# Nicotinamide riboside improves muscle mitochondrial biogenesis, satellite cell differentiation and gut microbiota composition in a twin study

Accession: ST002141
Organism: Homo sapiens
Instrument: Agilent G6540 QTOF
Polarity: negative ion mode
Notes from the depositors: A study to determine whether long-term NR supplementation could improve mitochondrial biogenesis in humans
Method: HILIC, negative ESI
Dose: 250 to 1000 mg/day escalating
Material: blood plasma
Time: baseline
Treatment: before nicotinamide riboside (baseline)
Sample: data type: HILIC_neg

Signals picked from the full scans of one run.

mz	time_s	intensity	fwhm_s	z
544.996	268	8.1e2	7	-
458.995	269	1.0e3	11	-
394.985	269	1.0e3	12	-
562.995	269	1.0e3	14	-
382.994	269	9.9e2	4	-
771.006	269	8.9e2	27	-
354.988	269	8.7e2	6	-
1033.988	269	8.5e2	21	-
500.999	269	1.1e3	11	-
356.992	269	9.5e2	6	-
733.001	269	8.2e2	13	-
871.009	269	8.1e2	24	-
350.991	270	1.3e3	11	-
520.999	270	1.0e3	5	-
314.990	270	1.0e3	16	-
617.001	270	1.0e3	6	-
302.992	270	9.8e2	4	-
757.003	270	8.4e2	9	-
336.989	270	8.3e2	4	-
597.004	270	8.2e2	8	-
344.984	271	1.1e3	8	-
655.000	271	1.1e3	15	-
296.999	271	9.9e2	7	-
540.992	271	9.8e2	6	-
438.992	271	9.3e2	6	-
777.010	271	9.0e2	7	-
634.993	271	8.6e2	7	-
574.998	271	8.1e2	7	-
390.999	271	1.2e3	10	-
436.997	271	1.0e3	13	-
535.000	271	9.2e2	31	-
631.000	271	8.9e2	9	-
488.995	272	1.2e3	20	-
734.999	272	9.4e2	14	-
679.002	272	9.2e2	10	-
594.998	272	8.9e2	4	-
571.001	272	8.5e2	4	-
542.998	272	8.1e2	7	-
607.001	272	8.1e2	10	-
332.996	272	1.0e3	7	-
685.006	272	1.0e3	5	-
402.998	272	9.4e2	6	-
306.995	272	8.9e2	3	-
430.999	272	8.8e2	7	-
392.992	272	8.7e2	5	-
448.994	272	8.6e2	4	-
613.000	272	8.4e2	9	-
539.003	272	8.4e2	9	-
472.994	273	1.1e3	6	-
444.990	273	9.8e2	8	-
1540.727	279	8.2e2	8	1
1268.773	280	1.2e3	10	-
1404.748	280	1.2e3	8	-
1166.790	281	1.1e3	10	-
452.996	281	8.5e2	5	-
1234.777	281	8.2e2	9	-
894.839	282	1.0e3	8	-
962.828	282	1.0e3	9	-
758.867	282	8.7e2	8	-
826.854	282	1.2e3	7	-
356.995	282	9.3e2	3	-
1030.818	283	1.0e3	11	-
394.990	283	9.0e2	6	-
494.996	283	9.1e2	6	-
470.998	283	8.1e2	15	-
484.992	284	8.3e2	4	-
332.996	285	8.5e2	7	-
414.997	287	8.9e2	12	-
350.990	287	1.0e3	8	-
300.993	287	9.0e2	15	-
584.995	287	8.8e2	10	-
378.995	288	8.3e2	7	-
376.987	288	1.1e3	13	-
344.979	288	9.2e2	3	-
318.985	289	1.1e3	15	-
741.007	289	1.1e3	7	-
634.997	289	9.8e2	6	-
547.001	289	9.4e2	8	-
406.993	289	8.4e2	6	-
464.997	290	9.7e2	8	-
510.995	290	9.0e2	7	-
696.997	290	8.5e2	15	-
376.992	290	8.9e2	4	-
555.004	290	8.3e2	15	-
503.002	291	8.8e2	7	-
450.993	292	9.6e2	12	-
416.996	292	8.3e2	11	-
341.001	292	8.1e2	13	-
520.995	293	9.4e2	10	-
428.996	293	8.5e2	18	-
480.992	293	8.5e2	9	-
506.998	294	8.9e2	17	-
334.987	294	8.7e2	10	-
498.999	294	8.1e2	15	-
608.993	294	8.1e2	10	-
442.993	295	1.0e3	14	-
473.000	295	1.0e3	15	-
577.004	295	8.1e2	17	-
350.992	296	1.3e3	14	-
500.994	296	9.7e2	25	-
612.996	296	9.2e2	18	-
338.994	296	8.2e2	12	-
292.986	296	9.0e2	17	-
314.988	297	1.1e3	21	-
514.998	297	9.1e2	21	-
705.003	297	9.1e2	17	-
426.992	297	8.7e2	15	-
281.010	297	8.4e2	3	-
432.994	298	1.0e3	14	-
629.001	299	8.2e2	11	-
388.994	299	1.1e3	18	-
316.991	299	9.5e2	17	-
693.011	299	8.5e2	13	-
488.995	300	1.2e3	9	-
440.998	300	1.1e3	24	-
334.994	300	9.8e2	11	-
697.002	300	9.6e2	9	-
456.992	300	9.3e2	6	-
691.000	300	8.3e2	19	-
454.999	301	1.2e3	24	-
390.999	301	1.1e3	22	-
452.999	301	1.0e3	15	-
462.994	301	9.3e2	23	-
505.000	301	9.3e2	18	-
438.997	301	9.1e2	26	-
622.996	301	8.9e2	12	-
632.999	301	8.6e2	26	-
430.996	301	8.5e2	18	-
370.998	301	8.3e2	14	-
348.997	301	8.2e2	3	-
604.997	301	8.1e2	4	-
316.949	301	1.1e3	10	-
408.990	301	9.6e2	5	-
450.996	301	9.3e2	5	-
573.000	301	9.3e2	9	-
548.999	301	9.1e2	7	-
368.991	301	9.1e2	22	-
468.996	301	8.8e2	35	-
616.999	301	8.6e2	32	-
338.998	301	8.6e2	6	-
695.002	301	8.1e2	4	-
394.986	302	1.1e3	24	-
534.996	302	1.1e3	10	-
465.000	302	1.1e3	8	-
486.996	302	1.0e3	15	-
583.001	302	1.0e3	7	-
290.998	302	1.0e3	5	-
378.998	302	9.8e2	14	-
540.997	302	9.5e2	9	-
466.998	302	9.3e2	20	-
579.003	302	9.1e2	20	-
551.002	302	8.8e2	13	-
699.002	302	8.3e2	17	-
262.995	302	8.2e2	5	-
412.995	302	8.1e2	20	-
506.991	302	8.1e2	12	-
644.998	302	1.1e3	11	-
482.996	302	1.0e3	20	-
380.996	302	9.0e2	9	-
286.987	302	9.0e2	11	-
423.005	302	8.7e2	6	-
567.003	302	8.7e2	11	-
619.003	302	8.3e2	23	-
511.002	302	8.3e2	7	-
473.000	303	1.1e3	21	-
508.993	303	8.3e2	17	-
312.993	303	8.2e2	18	-
420.997	304	1.0e3	30	-
525.005	304	8.4e2	7	-
356.998	305	1.2e3	12	-
520.995	305	8.6e2	9	-
408.995	305	9.4e2	3	-
418.996	306	1.0e3	7	-
540.990	306	8.3e2	2	-
376.990	307	1.2e3	22	-
562.994	307	9.2e2	24	-
432.992	307	1.2e3	4	-
665.003	307	9.0e2	26	-
240.993	309	8.9e2	3	-
354.991	309	8.5e2	16	-
558.997	309	8.4e2	26	-
512.997	309	8.3e2	9	-
298.993	310	9.1e2	6	-
827.004	310	9.0e2	40	-
540.996	310	8.4e2	3	-
550.993	310	9.8e2	7	-
537.001	310	9.0e2	26	-
506.997	310	8.6e2	10	-
712.999	310	8.5e2	20	-
693.000	310	8.2e2	15	-
470.995	311	1.1e3	68	-
633.006	311	1.0e3	5	-
296.997	311	9.5e2	19	-
404.993	311	9.1e2	9	-
396.994	311	8.3e2	16	-
668.999	311	8.3e2	31	-
536.996	312	1.2e3	4	-
306.997	312	1.0e3	7	-
631.000	312	9.2e2	26	-
620.995	312	8.1e2	17	-
240.990	312	9.7e2	5	-
565.001	312	8.7e2	24	-
614.998	312	8.5e2	10	-
438.992	312	8.5e2	11	-
384.995	312	8.5e2	15	-
444.990	313	1.1e3	8	-
274.996	313	1.0e3	7	-
530.997	313	9.2e2	26	-
367.000	313	8.8e2	6	-
362.989	313	8.2e2	9	-
487.006	314	1.1e3	8	-
458.993	314	1.0e3	42	-
494.975	314	9.2e2	6	-
566.997	314	8.8e2	21	-
647.001	314	8.5e2	30	-
342.983	314	8.1e2	6	-
476.998	315	1.1e3	8	-
274.992	315	1.1e3	17	-
388.998	315	9.8e2	16	-
304.987	315	9.6e2	12	-
298.996	315	9.2e2	34	-
787.004	315	8.9e2	22	-
568.997	315	8.9e2	11	-
557.000	315	8.9e2	13	-
651.000	315	8.8e2	17	-
484.999	315	8.5e2	19	-
729.004	315	8.3e2	19	-
368.110	315	1.3e3	13	-
259.000	315	1.2e3	22	-
440.997	315	1.1e3	17	-
522.997	315	1.1e3	65	-
491.000	315	1.1e3	5	-
291.006	315	1.0e3	8	-
516.998	315	1.0e3	34	-
603.000	315	9.8e2	18	-
300.994	315	9.5e2	13	-
672.996	315	8.7e2	16	-
404.999	315	8.3e2	10	-
635.000	315	8.2e2	9	-
510.995	315	8.2e2	15	-
240.995	315	8.1e2	4	-
430.993	316	1.1e3	22	-
456.996	316	1.0e3	31	-
615.005	316	9.5e2	17	-
645.001	316	9.4e2	19	-
649.001	316	9.4e2	21	-
594.993	316	9.3e2	13	-
520.996	316	8.9e2	17	-
546.996	316	8.8e2	8	-
338.999	316	8.5e2	4	-
314.992	316	1.2e3	6	-
322.991	316	1.1e3	3	-
316.992	316	9.5e2	4	-
588.997	316	9.1e2	19	-
428.994	316	9.1e2	13	-
538.998	316	8.4e2	29	-
852.997	316	8.2e2	11	-
488.990	317	1.1e3	7	-
544.995	317	1.0e3	26	-
644.984	317	9.9e2	9	-
535.000	317	9.5e2	12	-
292.988	317	9.5e2	4	-
370.995	317	9.2e2	13	-
466.990	317	8.8e2	6	-
660.996	317	8.7e2	10	-
623.002	317	8.4e2	7	-
711.003	317	8.4e2	31	-
675.005	317	8.4e2	8	-
453.005	317	8.4e2	7	-
398.995	317	8.1e2	12	-
224.999	317	8.1e2	20	-
212.994	318	1.1e3	13	-
318.990	318	1.1e3	27	-
306.994	318	1.1e3	4	-
176.998	318	1.0e3	17	-
662.999	318	9.9e2	34	-
462.995	318	9.9e2	17	-
540.996	318	9.2e2	8	-
452.995	318	9.2e2	16	-
118.993	318	9.1e2	20	-
579.003	318	8.7e2	10	-
687.004	318	8.6e2	29	-
302.992	318	8.6e2	23	-
601.002	318	8.4e2	19	-
436.994	318	1.1e3	17	-
285.082	318	1.0e3	13	-
720.999	318	9.0e2	26	-
322.995	318	8.6e2	10	-
417.000	318	8.4e2	22	-
406.996	319	1.3e3	13	-
254.990	319	1.2e3	9	-
386.996	319	1.1e3	18	-
373.002	319	1.0e3	20	-
475.000	319	9.7e2	8	-
604.999	319	8.7e2	23	-
449.001	319	8.6e2	5	-
533.005	319	8.4e2	6	-
307.083	319	8.1e2	12	-
286.994	320	1.0e3	8	-
444.981	320	1.0e3	26	-
414.998	320	9.1e2	40	-
619.001	320	9.0e2	17	-
424.988	320	8.8e2	4	-
341.000	320	1.1e3	25	-
450.994	320	1.1e3	31	-
616.999	320	1.0e3	9	-
464.994	320	9.9e2	5	-
298.992	320	9.0e2	4	-
563.000	320	8.7e2	12	-
548.999	320	8.6e2	22	-
402.995	320	8.5e2	12	-
476.993	320	8.2e2	13	-
262.994	321	1.2e3	23	-
400.996	321	1.1e3	22	-
423.007	321	1.0e3	11	-
480.993	321	1.0e3	16	-
502.998	321	9.9e2	23	-
514.999	321	9.0e2	32	-
295.053	321	1.0e3	17	-
438.998	321	1.0e3	29	-
312.992	321	9.8e2	12	-
547.002	321	8.9e2	12	-
587.000	321	8.3e2	42	-
102.957	321	8.2e2	12	-
250.994	322	1.2e3	10	-
518.996	322	1.2e3	21	-
192.990	322	1.0e3	15	-
432.993	322	9.5e2	3	-
578.996	322	9.3e2	40	-
667.004	322	8.6e2	6	-
689.006	322	8.5e2	9	-
532.997	323	1.1e3	49	-
611.004	323	1.0e3	7	-
576.991	323	9.2e2	6	-
206.990	323	9.1e2	7	-
348.995	323	9.1e2	9	-
488.996	323	8.3e2	24	-
550.999	323	8.2e2	16	-
403.002	323	9.6e2	5	-
448.996	323	9.5e2	11	-
468.991	323	9.4e2	4	-
661.007	323	9.2e2	19	-
653.001	323	9.1e2	16	-
568.997	323	8.7e2	5	-
553.000	323	8.3e2	7	-
473.000	324	9.9e2	23	-
444.986	324	9.2e2	12	-
749.001	324	8.6e2	7	-
739.004	324	8.6e2	7	-
823.009	324	8.5e2	12	-
747.006	324	8.2e2	17	-
242.052	324	1.1e3	17	-
404.991	324	1.0e3	13	-
510.999	324	9.2e2	11	-
343.046	324	9.2e2	19	-
396.993	324	8.9e2	9	-
666.998	324	8.7e2	15	-
584.999	324	8.7e2	29	-
596.999	324	8.6e2	15	-
384.988	325	1.2e3	5	-
432.997	325	1.1e3	19	-
356.995	325	1.0e3	20	-
555.002	325	1.0e3	24	-
670.998	325	8.6e2	17	-
242.990	325	8.5e2	8	-
600.989	325	8.5e2	6	-
416.992	325	8.5e2	10	-
426.990	325	8.4e2	17	-
603.001	325	8.3e2	8	-
524.996	325	8.2e2	10	-
1033.990	326	1.3e3	29	-
149.046	326	1.2e3	11	-
107.035	326	1.0e3	12	-
572.991	326	9.5e2	4	-
478.999	326	9.1e2	20	-
354.996	326	9.0e2	5	-
228.991	326	8.4e2	34	-
561.000	326	8.1e2	23	-
490.995	326	1.1e3	29	-
240.993	326	1.1e3	4	-
94.995	326	1.0e3	17	-
423.000	326	1.0e3	27	-
455.004	326	9.7e2	10	-
580.999	326	9.2e2	45	-
505.002	326	9.1e2	24	-
334.995	326	9.0e2	11	-
529.001	326	8.7e2	20	-
330.985	326	8.7e2	4	-
542.993	326	8.7e2	7	-
483.001	327	1.1e3	24	-
404.999	327	1.0e3	15	-
131.035	327	1.0e3	15	-
637.007	327	9.8e2	4	-
380.991	327	9.1e2	13	-
291.005	327	8.9e2	5	-
429.001	327	8.3e2	10	-
630.997	327	8.2e2	12	-
208.983	327	1.2e3	5	-
508.994	327	1.0e3	40	-
582.999	327	9.9e2	9	-
